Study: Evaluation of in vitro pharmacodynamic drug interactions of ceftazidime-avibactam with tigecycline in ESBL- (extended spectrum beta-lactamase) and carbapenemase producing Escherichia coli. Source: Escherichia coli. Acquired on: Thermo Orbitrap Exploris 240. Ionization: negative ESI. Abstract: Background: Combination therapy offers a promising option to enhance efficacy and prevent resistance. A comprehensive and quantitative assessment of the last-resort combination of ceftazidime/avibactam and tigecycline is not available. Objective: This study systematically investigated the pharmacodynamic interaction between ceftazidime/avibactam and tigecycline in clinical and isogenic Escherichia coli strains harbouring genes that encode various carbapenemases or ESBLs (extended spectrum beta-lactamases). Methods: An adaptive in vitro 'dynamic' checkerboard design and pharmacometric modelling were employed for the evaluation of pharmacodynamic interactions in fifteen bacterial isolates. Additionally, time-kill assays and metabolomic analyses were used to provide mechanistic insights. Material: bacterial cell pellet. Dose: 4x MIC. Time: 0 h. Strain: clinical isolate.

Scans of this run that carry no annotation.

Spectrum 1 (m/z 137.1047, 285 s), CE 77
```
137.105 Th / 100.0
90.096 Th / 1.4
```

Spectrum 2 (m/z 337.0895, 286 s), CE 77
```
61.988 Th / 100.0
70.716 Th / 65.4
235.564 Th / 59.9
209.906 Th / 59.4
142.524 Th / 56.6
68.353 Th / 53.7
307.207 Th / 52.7
88.146 Th / 49.2
```

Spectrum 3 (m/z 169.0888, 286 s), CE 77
```
152.063 Th / 100.0
72.009 Th / 62.1
169.089 Th / 47.2
66.011 Th / 28.0
40.983 Th / 26.7
```

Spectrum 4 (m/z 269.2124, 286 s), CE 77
```
269.216 Th / 100.0
262.922 Th / 23.0
51.686 Th / 20.6
102.375 Th / 19.0
60.455 Th / 18.7
112.399 Th / 17.7
```

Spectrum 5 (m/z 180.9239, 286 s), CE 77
```
83.025 Th / 100.0
180.923 Th / 25.1
67.070 Th / 23.5
71.891 Th / 21.0
68.882 Th / 20.3
```

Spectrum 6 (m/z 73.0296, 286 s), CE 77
```
73.030 Th / 100.0
61.028 Th / 2.8
```

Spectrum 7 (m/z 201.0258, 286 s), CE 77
```
59.014 Th / 100.0
157.036 Th / 7.3
201.025 Th / 6.3
77.976 Th / 3.0
80.906 Th / 2.2
```

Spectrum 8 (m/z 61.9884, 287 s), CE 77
```
61.988 Th / 100.0
45.994 Th / 6.5
```

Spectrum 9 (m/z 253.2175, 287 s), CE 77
```
253.217 Th / 100.0
209.155 Th / 4.5
```

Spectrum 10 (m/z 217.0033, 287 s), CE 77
```
59.014 Th / 100.0
174.993 Th / 28.3
217.005 Th / 9.4
61.906 Th / 5.6
```

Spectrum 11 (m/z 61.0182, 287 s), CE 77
```
61.018 Th / 100.0
```

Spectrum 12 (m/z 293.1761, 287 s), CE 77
```
221.155 Th / 100.0
236.106 Th / 55.7
220.147 Th / 46.3
192.116 Th / 6.4
71.014 Th / 5.5
218.095 Th / 4.7
193.159 Th / 3.6
78.933 Th / 3.2
132.104 Th / 3.1
113.083 Th / 3.0
```

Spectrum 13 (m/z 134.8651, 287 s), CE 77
```
134.866 Th / 100.0
56.477 Th / 1.7
109.218 Th / 1.4
49.656 Th / 1.4
61.218 Th / 1.4
76.402 Th / 1.3
52.266 Th / 1.2
94.334 Th / 1.1
62.722 Th / 1.1
```

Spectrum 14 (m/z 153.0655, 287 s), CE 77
```
109.075 Th / 100.0
73.688 Th / 84.5
88.766 Th / 64.1
129.366 Th / 63.8
64.627 Th / 62.8
43.176 Th / 62.5
52.039 Th / 57.9
```

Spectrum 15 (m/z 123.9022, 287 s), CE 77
```
123.902 Th / 100.0
84.840 Th / 6.9
58.292 Th / 6.4
41.519 Th / 6.2
83.020 Th / 5.9
40.498 Th / 5.8
```

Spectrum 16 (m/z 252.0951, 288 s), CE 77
```
170.092 Th / 100.0
153.066 Th / 34.6
170.109 Th / 14.0
72.009 Th / 13.3
57.889 Th / 10.9
```

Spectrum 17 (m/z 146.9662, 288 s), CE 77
```
61.988 Th / 100.0
45.994 Th / 2.9
71.051 Th / 2.0
41.923 Th / 1.3
64.956 Th / 1.0
```

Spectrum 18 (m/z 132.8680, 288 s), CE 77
```
132.868 Th / 100.0
66.010 Th / 4.4
105.970 Th / 1.3
```

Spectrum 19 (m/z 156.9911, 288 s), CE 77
```
59.014 Th / 100.0
81.230 Th / 9.6
68.596 Th / 9.0
63.737 Th / 8.9
76.863 Th / 8.8
146.601 Th / 8.8
77.620 Th / 8.6
146.587 Th / 8.5
64.395 Th / 8.5
40.797 Th / 8.4
```

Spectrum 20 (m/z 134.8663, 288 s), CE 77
```
134.866 Th / 100.0
99.926 Th / 1.8
```

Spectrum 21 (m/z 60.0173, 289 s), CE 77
```
60.017 Th / 100.0
```

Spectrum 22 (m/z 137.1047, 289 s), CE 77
```
137.105 Th / 100.0
107.096 Th / 0.6
```

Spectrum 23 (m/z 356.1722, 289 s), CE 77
```
84.260 Th / 100.0
```

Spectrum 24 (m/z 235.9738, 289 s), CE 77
```
59.014 Th / 100.0
192.118 Th / 16.5
75.017 Th / 13.1
111.005 Th / 13.0
```

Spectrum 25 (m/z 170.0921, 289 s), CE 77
```
153.066 Th / 100.0
170.092 Th / 77.9
72.009 Th / 41.9
97.076 Th / 8.3
109.076 Th / 6.9
```

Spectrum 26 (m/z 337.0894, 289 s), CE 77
```
61.989 Th / 100.0
150.042 Th / 59.4
131.772 Th / 41.3
120.754 Th / 39.9
69.849 Th / 37.8
305.346 Th / 37.5
96.304 Th / 35.6
131.595 Th / 33.8
```

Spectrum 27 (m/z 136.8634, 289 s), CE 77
```
136.863 Th / 100.0
90.096 Th / 6.7
114.900 Th / 4.5
```

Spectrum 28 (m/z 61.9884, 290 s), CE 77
```
61.988 Th / 100.0
45.994 Th / 6.2
```

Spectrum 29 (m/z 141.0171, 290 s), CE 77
```
59.014 Th / 100.0
126.083 Th / 1.3
127.975 Th / 1.3
127.904 Th / 1.2
```

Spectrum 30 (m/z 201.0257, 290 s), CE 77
```
59.014 Th / 100.0
201.026 Th / 5.9
157.035 Th / 4.9
67.047 Th / 2.0
84.904 Th / 1.9
```

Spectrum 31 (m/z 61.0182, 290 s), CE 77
```
61.018 Th / 100.0
```

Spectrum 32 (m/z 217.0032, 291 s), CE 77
```
59.014 Th / 100.0
174.992 Th / 22.5
217.004 Th / 6.0
51.346 Th / 4.7
171.326 Th / 4.6
198.732 Th / 4.1
82.370 Th / 3.8
67.167 Th / 3.6
```

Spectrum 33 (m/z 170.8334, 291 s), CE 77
```
154.069 Th / 100.0
170.833 Th / 65.8
73.013 Th / 30.3
72.009 Th / 21.9
137.946 Th / 14.9
60.914 Th / 14.4
50.078 Th / 14.2
153.066 Th / 13.4
82.984 Th / 12.7
```

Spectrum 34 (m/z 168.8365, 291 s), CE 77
```
152.062 Th / 100.0
72.009 Th / 50.3
168.837 Th / 28.8
128.978 Th / 14.5
140.869 Th / 14.3
108.073 Th / 13.9
86.117 Th / 12.6
```

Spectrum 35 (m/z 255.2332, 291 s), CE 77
```
255.233 Th / 100.0
61.988 Th / 8.6
```

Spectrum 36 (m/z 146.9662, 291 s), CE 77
```
61.988 Th / 100.0
45.994 Th / 4.6
71.050 Th / 1.6
```

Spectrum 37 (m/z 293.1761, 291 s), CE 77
```
221.155 Th / 100.0
236.106 Th / 73.1
220.147 Th / 48.0
192.116 Th / 8.0
71.014 Th / 7.8
293.175 Th / 4.5
193.159 Th / 4.3
174.006 Th / 3.9
```

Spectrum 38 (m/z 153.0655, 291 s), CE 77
```
109.076 Th / 100.0
153.066 Th / 71.2
40.353 Th / 37.0
81.612 Th / 36.6
86.722 Th / 36.3
44.146 Th / 34.5
48.369 Th / 34.4
61.928 Th / 32.9
```

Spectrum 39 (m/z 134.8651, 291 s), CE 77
```
134.866 Th / 100.0
99.926 Th / 3.0
94.022 Th / 1.9
```

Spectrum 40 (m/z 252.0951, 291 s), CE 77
```
170.092 Th / 100.0
153.065 Th / 48.6
72.009 Th / 20.7
88.861 Th / 9.3
96.074 Th / 8.8
```

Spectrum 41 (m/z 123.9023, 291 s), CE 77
```
123.902 Th / 100.0
106.112 Th / 4.5
94.154 Th / 4.2
44.330 Th / 4.2
```

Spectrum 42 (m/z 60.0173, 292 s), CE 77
```
60.017 Th / 100.0
```

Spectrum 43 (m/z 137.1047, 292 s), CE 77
```
137.105 Th / 100.0
90.096 Th / 0.8
107.078 Th / 0.6
74.961 Th / 0.6
55.031 Th / 0.5
```

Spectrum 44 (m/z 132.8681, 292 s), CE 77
```
132.868 Th / 100.0
66.010 Th / 16.9
76.077 Th / 1.8
128.866 Th / 1.8
```

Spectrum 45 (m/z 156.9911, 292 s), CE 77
```
59.014 Th / 100.0
94.746 Th / 9.6
96.092 Th / 9.4
61.663 Th / 9.0
85.283 Th / 8.7
47.335 Th / 8.7
43.092 Th / 8.2
```

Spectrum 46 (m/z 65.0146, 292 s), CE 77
```
65.015 Th / 100.0
```

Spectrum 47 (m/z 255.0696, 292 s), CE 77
```
61.988 Th / 100.0
59.955 Th / 6.0
```

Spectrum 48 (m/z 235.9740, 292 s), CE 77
```
59.014 Th / 100.0
192.116 Th / 15.9
204.322 Th / 10.5
54.407 Th / 10.2
57.761 Th / 9.5
```

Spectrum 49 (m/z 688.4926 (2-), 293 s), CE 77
```
253.217 Th / 100.0
255.233 Th / 39.1
452.286 Th / 5.0
925.602 Th / 4.4
590.218 Th / 4.4
504.856 Th / 4.3
874.306 Th / 4.3
432.949 Th / 4.3
1323.569 Th / 4.1
243.024 Th / 3.7
```

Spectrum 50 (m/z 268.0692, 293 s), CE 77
```
170.092 Th / 100.0
153.066 Th / 50.2
226.156 Th / 30.1
```

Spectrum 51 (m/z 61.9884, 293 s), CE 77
```
61.988 Th / 100.0
45.994 Th / 6.4
```

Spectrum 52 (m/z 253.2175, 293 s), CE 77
```
253.218 Th / 100.0
209.154 Th / 4.1
```

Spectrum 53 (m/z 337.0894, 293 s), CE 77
```
61.989 Th / 100.0
150.042 Th / 44.8
103.904 Th / 33.9
86.925 Th / 27.7
```

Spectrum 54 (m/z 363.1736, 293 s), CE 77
```
170.092 Th / 100.0
153.066 Th / 42.2
95.253 Th / 7.0
211.272 Th / 6.8
210.050 Th / 6.3
76.373 Th / 5.8
68.278 Th / 5.7
```

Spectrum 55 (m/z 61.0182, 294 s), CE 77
```
61.018 Th / 100.0
```

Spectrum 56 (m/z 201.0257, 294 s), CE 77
```
59.014 Th / 100.0
157.036 Th / 6.4
201.026 Th / 6.2
59.474 Th / 2.5
80.222 Th / 2.3
49.368 Th / 2.0
102.727 Th / 2.0
```

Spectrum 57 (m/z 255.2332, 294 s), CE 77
```
255.233 Th / 100.0
61.988 Th / 11.2
```

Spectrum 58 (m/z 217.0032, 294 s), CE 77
```
59.014 Th / 100.0
174.992 Th / 26.3
217.004 Th / 7.9
196.937 Th / 3.9
75.106 Th / 3.9
```

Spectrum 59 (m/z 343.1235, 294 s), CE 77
```
150.042 Th / 100.0
133.016 Th / 34.3
170.092 Th / 17.8
66.010 Th / 14.5
74.959 Th / 9.1
272.169 Th / 8.2
120.030 Th / 7.6
60.988 Th / 7.3
210.922 Th / 7.2
```

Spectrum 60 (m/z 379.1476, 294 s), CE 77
```
170.092 Th / 100.0
153.065 Th / 59.7
296.976 Th / 13.7
149.864 Th / 13.3
349.410 Th / 12.7
84.089 Th / 12.7
109.076 Th / 12.2
78.873 Th / 11.2
```

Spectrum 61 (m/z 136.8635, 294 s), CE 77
```
136.863 Th / 100.0
90.096 Th / 8.0
46.002 Th / 5.6
58.917 Th / 3.7
41.020 Th / 3.7
```

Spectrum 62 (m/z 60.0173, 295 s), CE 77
```
60.017 Th / 100.0
```

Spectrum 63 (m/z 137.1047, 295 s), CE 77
```
137.105 Th / 100.0
90.096 Th / 1.0
46.002 Th / 0.7
```

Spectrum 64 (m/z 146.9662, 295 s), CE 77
```
61.988 Th / 100.0
45.994 Th / 3.7
71.051 Th / 1.5
```

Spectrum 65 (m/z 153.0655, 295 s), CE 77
```
109.076 Th / 100.0
153.066 Th / 90.5
95.057 Th / 18.9
81.859 Th / 16.1
105.452 Th / 14.6
115.776 Th / 14.5
78.739 Th / 14.4
47.499 Th / 13.2
```

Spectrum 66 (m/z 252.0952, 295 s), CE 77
```
170.092 Th / 100.0
153.065 Th / 45.9
72.009 Th / 13.7
109.075 Th / 7.9
206.783 Th / 6.1
185.988 Th / 5.4
57.049 Th / 5.3
```

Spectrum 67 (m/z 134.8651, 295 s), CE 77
```
134.866 Th / 100.0
99.926 Th / 4.3
64.993 Th / 1.8
67.948 Th / 1.4
```

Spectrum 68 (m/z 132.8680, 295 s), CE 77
```
132.868 Th / 100.0
66.010 Th / 7.8
58.056 Th / 1.4
```

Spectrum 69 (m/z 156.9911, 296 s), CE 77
```
59.014 Th / 100.0
61.973 Th / 10.2
149.825 Th / 9.3
```

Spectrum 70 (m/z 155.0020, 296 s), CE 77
```
95.798 Th / 100.0
121.849 Th / 94.6
50.530 Th / 93.1
92.465 Th / 91.0
41.387 Th / 88.8
108.054 Th / 86.0
```

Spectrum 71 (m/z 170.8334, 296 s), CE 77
```
154.069 Th / 100.0
73.013 Th / 32.6
72.009 Th / 23.2
170.834 Th / 21.5
153.066 Th / 12.3
110.079 Th / 9.2
97.076 Th / 9.1
109.075 Th / 7.4
107.019 Th / 6.0
```

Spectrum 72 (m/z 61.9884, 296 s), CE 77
```
61.988 Th / 100.0
45.994 Th / 6.9
```

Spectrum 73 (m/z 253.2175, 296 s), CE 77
```
253.217 Th / 100.0
209.154 Th / 3.9
```

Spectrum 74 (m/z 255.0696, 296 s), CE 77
```
61.988 Th / 100.0
170.095 Th / 5.0
157.165 Th / 4.6
62.897 Th / 4.2
```

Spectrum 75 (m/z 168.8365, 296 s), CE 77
```
152.062 Th / 100.0
72.009 Th / 48.0
108.073 Th / 15.9
168.837 Th / 15.6
96.073 Th / 6.7
61.068 Th / 4.5
```

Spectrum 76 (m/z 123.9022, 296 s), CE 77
```
123.902 Th / 100.0
41.803 Th / 6.3
99.647 Th / 6.0
53.653 Th / 5.8
55.410 Th / 5.3
61.451 Th / 4.6
```

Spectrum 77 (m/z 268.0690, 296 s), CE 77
```
170.092 Th / 100.0
153.067 Th / 53.3
70.082 Th / 18.6
```

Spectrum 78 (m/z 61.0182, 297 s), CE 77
```
61.018 Th / 100.0
```

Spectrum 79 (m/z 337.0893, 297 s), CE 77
```
61.989 Th / 100.0
93.266 Th / 23.4
264.690 Th / 23.1
181.483 Th / 21.3
97.765 Th / 21.0
66.247 Th / 20.8
```

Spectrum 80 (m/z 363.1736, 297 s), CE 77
```
170.092 Th / 100.0
153.065 Th / 47.1
72.010 Th / 12.0
98.959 Th / 4.2
121.093 Th / 4.2
```

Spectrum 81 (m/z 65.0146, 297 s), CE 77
```
65.015 Th / 100.0
58.316 Th / 3.9
```

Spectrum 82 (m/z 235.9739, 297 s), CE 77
```
59.014 Th / 100.0
177.091 Th / 16.3
79.054 Th / 14.7
166.795 Th / 13.6
```

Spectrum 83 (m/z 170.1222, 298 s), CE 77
```
153.066 Th / 100.0
72.009 Th / 42.9
109.076 Th / 11.1
97.076 Th / 6.6
40.019 Th / 2.0
```

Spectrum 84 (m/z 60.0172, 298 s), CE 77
```
60.017 Th / 100.0
```

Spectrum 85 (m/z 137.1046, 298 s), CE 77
```
137.105 Th / 100.0
90.096 Th / 0.9
88.080 Th / 0.6
```

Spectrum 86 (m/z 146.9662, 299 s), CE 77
```
61.988 Th / 100.0
45.994 Th / 3.5
```

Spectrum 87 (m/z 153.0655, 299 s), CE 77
```
153.066 Th / 100.0
109.075 Th / 88.3
40.019 Th / 18.0
```

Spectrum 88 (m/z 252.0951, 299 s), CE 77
```
170.092 Th / 100.0
153.066 Th / 51.6
72.009 Th / 18.1
105.972 Th / 6.2
207.160 Th / 5.4
```

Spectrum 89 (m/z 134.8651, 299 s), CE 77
```
134.866 Th / 100.0
99.926 Th / 3.3
67.097 Th / 1.4
```

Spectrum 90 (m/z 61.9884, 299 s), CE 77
```
61.988 Th / 100.0
45.994 Th / 6.7
```

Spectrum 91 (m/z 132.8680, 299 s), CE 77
```
132.868 Th / 100.0
43.266 Th / 1.1
55.979 Th / 1.0
81.484 Th / 1.0
```

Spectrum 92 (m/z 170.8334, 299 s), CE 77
```
154.069 Th / 100.0
170.833 Th / 61.5
73.013 Th / 36.2
72.009 Th / 24.7
153.066 Th / 17.9
109.076 Th / 10.5
97.075 Th / 7.4
110.079 Th / 7.2
46.902 Th / 5.6
150.098 Th / 5.0
```

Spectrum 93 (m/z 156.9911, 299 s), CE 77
```
59.014 Th / 100.0
112.923 Th / 11.7
107.039 Th / 11.1
89.986 Th / 9.3
```

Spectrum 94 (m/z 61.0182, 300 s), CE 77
```
61.018 Th / 100.0
```

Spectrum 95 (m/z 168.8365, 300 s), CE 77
```
152.062 Th / 100.0
168.837 Th / 46.2
72.009 Th / 45.5
108.073 Th / 16.4
96.072 Th / 7.8
```

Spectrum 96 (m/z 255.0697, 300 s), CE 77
```
61.988 Th / 100.0
169.953 Th / 3.8
```

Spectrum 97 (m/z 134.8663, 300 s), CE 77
```
134.866 Th / 100.0
99.926 Th / 3.1
131.123 Th / 1.2
```

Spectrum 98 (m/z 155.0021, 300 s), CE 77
```
125.548 Th / 100.0
73.765 Th / 99.4
89.512 Th / 96.6
50.811 Th / 95.4
53.128 Th / 92.9
```

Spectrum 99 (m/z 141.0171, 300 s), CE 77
```
59.014 Th / 100.0
40.138 Th / 1.8
56.901 Th / 1.6
83.968 Th / 1.4
56.244 Th / 1.4
```

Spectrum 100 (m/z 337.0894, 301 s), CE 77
```
61.988 Th / 100.0
111.260 Th / 16.9
218.338 Th / 16.5
99.855 Th / 15.5
166.251 Th / 15.0
184.688 Th / 14.1
51.190 Th / 13.9
```
